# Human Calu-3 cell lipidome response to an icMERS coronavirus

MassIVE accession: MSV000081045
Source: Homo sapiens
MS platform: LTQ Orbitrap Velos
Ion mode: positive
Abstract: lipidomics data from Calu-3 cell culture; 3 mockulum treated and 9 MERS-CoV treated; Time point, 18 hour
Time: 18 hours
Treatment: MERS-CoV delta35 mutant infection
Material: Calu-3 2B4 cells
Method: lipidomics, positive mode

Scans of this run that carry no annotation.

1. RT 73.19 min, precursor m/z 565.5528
123.082, 135 | 127.071, 201 | 137.136, 102
141.019, 318 | 151.105, 106 | 155.099, 252
169.056, 411 | 183.160, 249 | 197.246, 216
211.267, 152 | 225.279, 182 | 239.240, 246
253.237, 486 | 257.299, 83 | 281.282, 615
291.262, 601 | 297.317, 752 | 309.209, 1000
325.358, 211 | 434.476, 78 | 547.521, 368
548.587, 226

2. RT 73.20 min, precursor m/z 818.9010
506.567, 30 | 507.570, 11 | 534.598, 27
535.602, 10 | 548.614, 6 | 562.629, 77
563.633, 31 | 566.624, 6 | 590.661, 29
591.664, 11 | 800.898, 44 | 801.902, 26
802.901, 6 | 818.907, 1000

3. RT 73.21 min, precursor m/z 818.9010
506.739, 145 | 534.790, 138 | 562.800, 404
590.847, 158 | 801.052, 1000 | 802.084, 97

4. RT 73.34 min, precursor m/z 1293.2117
708.622, 59 | 862.320, 36 | 964.114, 41
972.001, 37 | 992.001, 45 | 1146.265, 46
1161.293, 61 | 1191.506, 34 | 1205.448, 104
1219.326, 36 | 1232.185, 35 | 1233.372, 152
1234.306, 40 | 1235.383, 96 | 1236.126, 47
1247.367, 60 | 1249.196, 55 | 1257.421, 98
1261.464, 38 | 1275.353, 542 | 1276.334, 167
1293.226, 1000

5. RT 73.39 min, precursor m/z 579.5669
123.005, 45 | 155.195, 51 | 183.220, 51
197.176, 46 | 239.200, 224 | 240.215, 70
265.285, 97 | 266.261, 110 | 267.301, 172
268.269, 55 | 282.328, 200 | 295.343, 67
300.336, 52 | 309.304, 58 | 323.355, 55
406.476, 82 | 454.655, 126 | 519.525, 67
543.642, 64 | 561.092, 185 | 561.775, 263
562.709, 1000

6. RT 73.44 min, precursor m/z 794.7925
325.308, 151 | 339.337, 102 | 353.335, 620
367.371, 198 | 381.379, 636 | 395.423, 253
409.427, 524 | 423.452, 613 | 437.447, 350
451.487, 1000 | 465.488, 302 | 479.498, 963
493.502, 159 | 507.547, 265

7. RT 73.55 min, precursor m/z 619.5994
135.024, 97 | 137.021, 75 | 149.061, 61
151.088, 57 | 177.100, 58 | 179.134, 63
193.165, 61 | 197.176, 61 | 205.205, 77
219.145, 64 | 233.195, 97 | 247.220, 87
281.340, 79 | 289.323, 77 | 297.299, 70
319.347, 68 | 335.381, 73 | 337.393, 72
345.362, 423 | 363.384, 1000 | 391.413, 262
601.466, 81

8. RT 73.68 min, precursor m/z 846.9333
534.597, 41 | 535.601, 16 | 562.630, 6
590.660, 78 | 591.663, 35 | 594.656, 6
828.929, 37 | 829.931, 24 | 830.935, 6
846.936, 1000

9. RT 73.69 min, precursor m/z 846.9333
534.793, 246 | 590.889, 499 | 829.104, 1000
830.142, 52

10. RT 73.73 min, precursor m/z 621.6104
141.092, 263 | 155.053, 217 | 169.133, 358
183.201, 252 | 197.232, 412 | 225.218, 281
239.191, 267 | 281.183, 291 | 282.281, 316
309.357, 325 | 345.360, 222 | 346.407, 332
347.421, 387 | 364.387, 551 | 365.360, 500
391.412, 289 | 509.291, 312 | 561.544, 244
565.313, 663 | 602.802, 292 | 603.611, 1000
604.637, 362

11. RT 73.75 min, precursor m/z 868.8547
133.135, 79 | 139.038, 87 | 167.109, 81
184.073, 372 | 231.856, 71 | 248.180, 78
257.195, 69 | 338.764, 72 | 463.839, 71
530.030, 80 | 559.567, 429 | 560.572, 192
615.628, 1000 | 616.640, 484 | 618.228, 87
770.525, 78

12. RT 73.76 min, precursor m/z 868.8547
559.667, 168 | 560.639, 547 | 586.690, 92
587.682, 140 | 588.741, 136 | 594.665, 69
595.607, 133 | 613.722, 58 | 615.788, 305
616.745, 1000 | 644.845, 57 | 781.689, 57
783.436, 88 | 808.786, 104 | 809.643, 111
810.785, 109 | 811.961, 68 | 830.161, 60
836.815, 77 | 840.895, 125 | 850.875, 773
851.880, 307

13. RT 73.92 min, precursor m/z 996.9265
479.565, 54 | 507.599, 51 | 555.523, 60
627.706, 66 | 647.738, 249 | 649.814, 142
650.749, 173 | 651.820, 189 | 713.786, 46
723.802, 203 | 739.870, 77 | 745.656, 51
909.148, 56 | 911.913, 252 | 923.151, 117
936.992, 128 | 938.301, 42 | 938.970, 143
961.146, 50 | 979.040, 639 | 980.008, 1000

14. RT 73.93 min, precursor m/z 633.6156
149.067, 92 | 165.206, 81 | 233.274, 72
239.256, 104 | 247.196, 102 | 265.324, 160
293.316, 77 | 295.360, 78 | 297.313, 87
309.331, 77 | 321.283, 178 | 337.405, 78
349.355, 121 | 359.398, 439 | 377.407, 852
405.489, 85 | 559.579, 135 | 573.567, 165
575.542, 71 | 597.650, 110 | 615.632, 1000
616.614, 213

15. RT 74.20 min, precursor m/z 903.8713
551.553, 102 | 603.643, 40 | 604.636, 85
619.687, 81 | 621.720, 53 | 647.711, 1000

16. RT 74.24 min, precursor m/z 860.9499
97.101, 89 | 111.117, 49 | 184.073, 1000
185.077, 190 | 186.078, 62 | 370.368, 124
860.954, 910

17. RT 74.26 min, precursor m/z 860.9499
184.086, 46 | 370.414, 132 | 843.094, 367
844.000, 1000

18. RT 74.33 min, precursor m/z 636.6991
300.311, 280 | 310.348, 235 | 314.364, 81
324.362, 162 | 328.391, 40 | 338.414, 83
352.419, 180 | 356.429, 131 | 464.558, 88
548.745, 88 | 581.219, 51 | 618.780, 1000
619.745, 329

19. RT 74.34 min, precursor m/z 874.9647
562.629, 46 | 563.633, 18 | 590.660, 28
591.664, 12 | 618.692, 29 | 619.695, 12
646.723, 9 | 856.958, 37 | 857.962, 24
874.969, 1000

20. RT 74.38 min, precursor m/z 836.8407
109.101, 93 | 173.940, 74 | 184.073, 1000
184.232, 69 | 199.152, 72 | 201.853, 79
230.082, 79 | 240.291, 69 | 272.193, 87
338.968, 93 | 339.313, 101 | 352.744, 70
391.152, 72 | 401.830, 87 | 451.446, 142
497.873, 87 | 507.512, 103 | 507.664, 71
563.501, 190 | 565.517, 136 | 566.887, 105
731.464, 79

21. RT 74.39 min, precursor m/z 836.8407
339.372, 216 | 353.374, 108 | 367.421, 582
381.427, 101 | 395.456, 420 | 423.470, 661
451.519, 868 | 465.555, 99 | 479.561, 973
493.599, 207 | 507.609, 1000 | 521.626, 173
535.638, 351 | 537.603, 75 | 549.703, 84
551.682, 54 | 563.640, 150 | 565.665, 51
577.631, 43 | 777.740, 42 | 818.958, 77
819.827, 50

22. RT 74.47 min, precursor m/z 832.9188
184.073, 1000 | 272.295, 41 | 300.326, 124
328.357, 41 | 356.389, 53 | 832.920, 552

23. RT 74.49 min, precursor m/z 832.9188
184.000, 815 | 272.297, 146 | 282.307, 73
296.305, 57 | 300.299, 405 | 324.377, 56
328.404, 243 | 338.415, 49 | 355.057, 78
356.403, 238 | 535.547, 44 | 547.654, 50
552.638, 59 | 561.606, 80 | 575.628, 52
758.881, 44 | 772.779, 95 | 773.620, 71
775.450, 46 | 797.937, 45 | 814.950, 1000
815.899, 639

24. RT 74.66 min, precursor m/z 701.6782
191.120, 59 | 205.110, 65 | 233.107, 117
247.269, 70 | 261.243, 82 | 275.196, 85
289.242, 87 | 293.280, 66 | 307.348, 86
323.238, 89 | 345.422, 78 | 349.320, 64
351.309, 64 | 363.426, 81 | 373.373, 544
391.410, 872 | 401.427, 555 | 419.410, 1000
641.602, 83 | 643.493, 68 | 683.650, 438
684.527, 166

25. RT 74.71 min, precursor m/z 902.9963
590.871, 65 | 601.710, 53 | 603.603, 770
604.717, 64 | 605.711, 64 | 646.963, 72
647.780, 44 | 666.993, 50 | 884.018, 108
885.137, 519 | 886.018, 1000

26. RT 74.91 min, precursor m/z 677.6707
95.086, 104 | 97.101, 139 | 98.104, 46
109.101, 60 | 111.116, 92 | 138.981, 40
216.012, 45 | 240.179, 49 | 265.259, 55
342.192, 43 | 351.165, 44 | 367.650, 47
396.657, 42 | 400.994, 54 | 407.980, 52
449.539, 45 | 463.759, 44 | 490.935, 39
537.196, 41 | 545.428, 50 | 583.072, 47
677.678, 1000

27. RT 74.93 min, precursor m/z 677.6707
325.197, 47 | 427.353, 52 | 449.433, 49
471.365, 58 | 505.700, 51 | 531.531, 68
545.416, 66 | 589.612, 85 | 601.570, 80
603.540, 64 | 617.501, 376 | 618.586, 115
619.707, 70 | 621.219, 98 | 631.508, 50
634.552, 54 | 641.583, 134 | 642.567, 56
659.624, 1000 | 660.663, 456 | 661.502, 279
668.771, 86

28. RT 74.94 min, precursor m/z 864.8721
164.863, 268 | 184.073, 351 | 233.908, 239
327.195, 269 | 393.905, 282 | 431.655, 273
463.455, 297 | 476.746, 285 | 499.781, 251
506.369, 297 | 563.511, 392 | 565.522, 812
577.521, 791 | 591.531, 1000 | 605.545, 352

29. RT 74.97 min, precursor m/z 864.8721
367.401, 236 | 381.429, 58 | 395.469, 383
423.484, 592 | 437.490, 60 | 451.527, 670
465.520, 43 | 479.556, 1000 | 507.591, 954
521.626, 155 | 535.634, 443 | 549.741, 53
563.629, 70 | 565.715, 85 | 577.632, 103
591.645, 115 | 846.725, 101 | 847.799, 81

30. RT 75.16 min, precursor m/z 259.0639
129.003, 76 | 135.091, 94 | 147.153, 74
157.010, 110 | 163.159, 86 | 165.072, 91
175.125, 190 | 185.214, 155 | 187.199, 68
198.049, 82 | 199.139, 334 | 200.164, 88
201.173, 161 | 213.225, 182 | 215.194, 268
216.188, 220 | 217.110, 775 | 223.146, 123
231.235, 115 | 240.207, 159 | 241.222, 1000
242.234, 446

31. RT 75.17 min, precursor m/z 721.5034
184.073, 1000 | 185.077, 87 | 282.316, 94
352.393, 54 | 394.440, 44

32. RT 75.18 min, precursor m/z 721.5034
184.059, 368 | 272.306, 219 | 273.271, 99
311.309, 83 | 520.621, 105 | 574.590, 115
590.787, 135 | 591.521, 110 | 606.502, 83
632.807, 160 | 647.658, 100 | 658.957, 136
660.510, 225 | 661.490, 364 | 662.592, 84
663.501, 244 | 664.841, 137 | 665.784, 90
685.841, 161 | 702.766, 254 | 703.655, 1000
704.648, 496

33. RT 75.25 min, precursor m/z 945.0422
370.272, 91 | 636.896, 43 | 645.661, 43
885.042, 83 | 887.069, 54 | 908.864, 52
909.985, 75 | 926.375, 153 | 927.237, 428
928.085, 1000

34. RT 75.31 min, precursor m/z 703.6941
183.994, 516 | 197.178, 51 | 293.316, 55
307.304, 80 | 335.357, 76 | 337.409, 55
339.337, 104 | 340.422, 136 | 364.285, 334
365.270, 483 | 373.408, 188 | 375.455, 93
419.442, 225 | 641.858, 57 | 643.574, 205
644.701, 83 | 645.672, 81 | 657.727, 58
667.598, 91 | 668.624, 51 | 685.612, 1000
686.623, 334

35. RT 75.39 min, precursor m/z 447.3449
85.073, 265 | 99.042, 245 | 141.076, 908
148.982, 106 | 289.133, 1000 | 307.201, 410
429.379, 66

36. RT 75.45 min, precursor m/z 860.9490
184.074, 71 | 282.316, 124 | 296.332, 292
300.326, 1000 | 301.330, 92 | 328.358, 84
338.378, 99 | 352.394, 189 | 356.389, 608
357.392, 71 | 842.943, 135 | 843.946, 47
860.952, 617

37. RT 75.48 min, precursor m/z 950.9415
97.101, 1000 | 110.109, 806 | 120.159, 764
123.118, 854 | 135.940, 972 | 255.087, 694
268.732, 918 | 297.858, 748 | 317.942, 787
324.953, 911 | 349.802, 787 | 577.290, 822
627.482, 707 | 726.362, 827 | 772.758, 853
871.908, 752 | 915.297, 818

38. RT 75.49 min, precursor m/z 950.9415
552.045, 97 | 606.564, 94 | 643.606, 85
647.806, 88 | 650.696, 97 | 669.700, 235
670.779, 88 | 677.752, 150 | 678.800, 482
698.709, 105 | 866.880, 235 | 867.543, 250
891.881, 303 | 892.685, 124 | 893.823, 284
909.226, 104 | 916.292, 117 | 922.818, 110
924.235, 95 | 933.775, 905 | 934.908, 1000
936.128, 305

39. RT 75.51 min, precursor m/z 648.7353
648.429, 5 | 648.479, 6 | 648.525, 6
648.738, 1000

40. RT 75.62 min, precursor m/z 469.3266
170.993, 52 | 281.087, 66 | 295.289, 65
309.220, 53 | 329.194, 498 | 330.250, 67
337.293, 85 | 351.135, 50 | 381.310, 76
384.267, 53 | 391.281, 83 | 393.249, 83
395.226, 70 | 409.440, 342 | 410.308, 108
411.249, 238 | 427.451, 122 | 433.344, 175
439.315, 57 | 450.404, 131 | 451.426, 1000
452.439, 261

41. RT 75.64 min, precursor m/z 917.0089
603.685, 58 | 617.652, 80 | 634.932, 41
773.722, 52 | 831.699, 67 | 832.641, 64
856.820, 156 | 857.776, 106 | 858.558, 71
859.250, 194 | 872.334, 41 | 880.859, 60
881.873, 119 | 898.912, 676 | 899.937, 1000

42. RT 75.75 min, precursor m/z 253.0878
123.121, 43 | 138.126, 102 | 151.073, 46
168.910, 126 | 177.024, 41 | 178.154, 69
193.020, 661 | 195.008, 374 | 196.097, 202
207.154, 89 | 210.969, 1000 | 217.202, 111
234.246, 41 | 235.136, 853 | 236.158, 184

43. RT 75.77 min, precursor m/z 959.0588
576.548, 86 | 577.567, 41 | 603.654, 101
659.696, 155 | 661.759, 41 | 873.658, 45
898.742, 109 | 899.685, 133 | 900.975, 281
914.955, 43 | 922.535, 47 | 923.376, 42
924.044, 145 | 941.007, 571 | 942.048, 1000
959.063, 792

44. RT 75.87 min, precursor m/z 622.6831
300.374, 43 | 562.516, 94 | 563.392, 57
564.366, 74 | 566.409, 69 | 567.331, 73
586.486, 59 | 587.509, 46 | 604.734, 1000
605.681, 423

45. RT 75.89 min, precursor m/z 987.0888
603.727, 87 | 659.718, 63 | 670.726, 77
687.839, 238 | 715.410, 42 | 735.514, 46
858.020, 43 | 902.031, 60 | 904.859, 43
927.055, 125 | 928.152, 72 | 929.320, 84
951.640, 123 | 952.396, 45 | 955.044, 61
968.994, 524 | 970.119, 1000

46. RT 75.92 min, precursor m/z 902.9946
601.672, 68 | 603.673, 1000 | 629.779, 59
709.080, 55 | 843.116, 84 | 843.937, 82
844.900, 90 | 867.913, 63 | 885.012, 267
886.046, 588

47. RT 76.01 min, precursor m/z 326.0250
222.994, 48 | 223.978, 74 | 224.979, 324
266.006, 406 | 266.990, 1000

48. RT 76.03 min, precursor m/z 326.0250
123.112, 93 | 179.167, 54 | 181.043, 59
182.082, 54 | 194.116, 66 | 238.173, 57
251.174, 55 | 263.238, 56 | 265.241, 145
266.018, 1000 | 267.024, 392 | 268.153, 119
280.298, 56 | 281.321, 82 | 284.303, 141
289.254, 60 | 290.172, 74 | 291.222, 66
297.262, 56 | 307.276, 614 | 308.172, 821
309.265, 310

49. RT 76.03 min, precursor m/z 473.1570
103.075, 42 | 116.968, 178 | 195.036, 1000
195.100, 48 | 209.078, 41 | 237.083, 257
267.123, 45 | 305.094, 106 | 361.157, 448
417.219, 514

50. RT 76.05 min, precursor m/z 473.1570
195.006, 99 | 237.004, 1000 | 413.194, 46
415.233, 68 | 417.260, 516 | 454.446, 58
455.362, 220 | 456.247, 62

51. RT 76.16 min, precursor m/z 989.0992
577.605, 226 | 603.618, 255 | 605.643, 168
644.651, 66 | 661.878, 89 | 687.649, 340
689.849, 624 | 690.795, 76 | 706.880, 79
715.779, 233 | 717.395, 164 | 732.638, 117
900.782, 74 | 914.489, 93 | 929.137, 141
929.864, 87 | 931.916, 71 | 945.896, 98
952.911, 150 | 954.015, 92 | 971.059, 490
972.002, 1000

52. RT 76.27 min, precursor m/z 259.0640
135.085, 107 | 156.968, 333 | 161.137, 133
174.051, 157 | 177.085, 122 | 184.043, 137
185.127, 273 | 198.077, 108 | 199.152, 423
201.095, 272 | 202.091, 112 | 203.154, 199
213.097, 164 | 215.106, 211 | 216.125, 137
217.085, 712 | 222.144, 119 | 223.175, 242
224.053, 111 | 231.130, 256 | 241.250, 1000
242.284, 572

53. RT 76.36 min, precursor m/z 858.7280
183.971, 1000 | 504.553, 48 | 573.712, 50
575.128, 51 | 602.400, 61 | 618.619, 40
622.826, 146 | 798.865, 106 | 799.654, 69
822.421, 62 | 840.330, 84 | 841.033, 348
841.772, 92 | 849.311, 40

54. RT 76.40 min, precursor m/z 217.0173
115.107, 68 | 155.048, 236 | 157.057, 1000
158.102, 92 | 173.049, 262 | 175.145, 138
199.149, 331

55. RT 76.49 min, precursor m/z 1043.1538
671.448, 49 | 674.828, 57 | 675.833, 47
761.163, 49 | 786.969, 49 | 881.819, 59
958.734, 113 | 960.785, 50 | 969.294, 64
982.049, 65 | 982.962, 88 | 983.862, 113
984.671, 61 | 985.301, 72 | 1000.121, 59
1007.102, 57 | 1008.039, 142 | 1011.099, 80
1022.624, 74 | 1025.120, 434 | 1026.131, 266
1043.147, 1000

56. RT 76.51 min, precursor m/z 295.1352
123.023, 72 | 136.969, 59 | 177.087, 45
179.051, 102 | 191.227, 43 | 193.130, 47
207.101, 78 | 221.014, 52 | 235.092, 278
236.158, 53 | 237.160, 275 | 238.124, 67
241.072, 53 | 249.148, 113 | 251.114, 68
252.208, 42 | 253.142, 116 | 259.099, 116
267.274, 52 | 276.231, 86 | 277.139, 1000
278.182, 153

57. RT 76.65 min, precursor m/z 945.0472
673.899, 47 | 782.773, 267 | 783.714, 77
827.429, 46 | 860.504, 62 | 882.992, 51
884.784, 91 | 885.737, 109 | 886.990, 209
887.746, 88 | 898.866, 44 | 900.731, 64
927.135, 596 | 928.065, 1000 | 928.825, 74

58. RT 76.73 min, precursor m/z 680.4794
339.416, 68 | 353.416, 126 | 506.415, 84
535.575, 66 | 537.621, 93 | 568.534, 131
591.774, 152 | 595.353, 133 | 596.272, 83
603.556, 82 | 606.501, 112 | 620.612, 212
621.383, 140 | 622.380, 233 | 623.026, 129
623.694, 297 | 624.458, 552 | 637.596, 94
645.483, 204 | 662.010, 254 | 662.647, 1000
663.565, 642

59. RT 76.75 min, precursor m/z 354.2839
102.983, 1000 | 175.046, 479 | 294.320, 54
296.208, 42 | 336.355, 288 | 337.272, 241

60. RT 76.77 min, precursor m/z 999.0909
717.771, 66 | 834.980, 70 | 852.697, 69
881.096, 68 | 911.065, 77 | 912.132, 92
914.223, 220 | 916.748, 95 | 925.058, 108
937.882, 75 | 938.978, 317 | 939.831, 188
941.232, 364 | 942.107, 90 | 953.604, 65
955.315, 67 | 956.330, 102 | 963.364, 77
964.224, 169 | 981.069, 887 | 982.058, 1000
983.131, 74

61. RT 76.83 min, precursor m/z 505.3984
387.410, 45 | 389.210, 44 | 417.359, 65
420.307, 59 | 421.159, 41 | 429.306, 50
431.464, 47 | 443.344, 87 | 445.417, 240
447.371, 246 | 459.489, 65 | 461.392, 55
469.555, 128 | 477.556, 45 | 486.505, 73
487.479, 1000 | 488.480, 295 | 496.916, 145

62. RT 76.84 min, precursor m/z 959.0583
170.969, 24 | 385.181, 25 | 417.365, 23
420.694, 24 | 425.873, 23 | 434.525, 23
646.722, 49 | 810.693, 30 | 841.737, 27
862.822, 25 | 941.053, 61 | 959.063, 1000

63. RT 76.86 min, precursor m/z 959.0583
576.678, 91 | 603.684, 123 | 634.142, 65
647.042, 89 | 657.363, 67 | 659.795, 179
687.809, 89 | 765.161, 79 | 796.749, 88
874.250, 165 | 898.245, 74 | 899.103, 134
899.763, 120 | 900.974, 465 | 914.831, 71
922.949, 119 | 923.989, 96 | 930.584, 88
941.015, 461 | 942.071, 1000 | 942.991, 72
949.914, 82
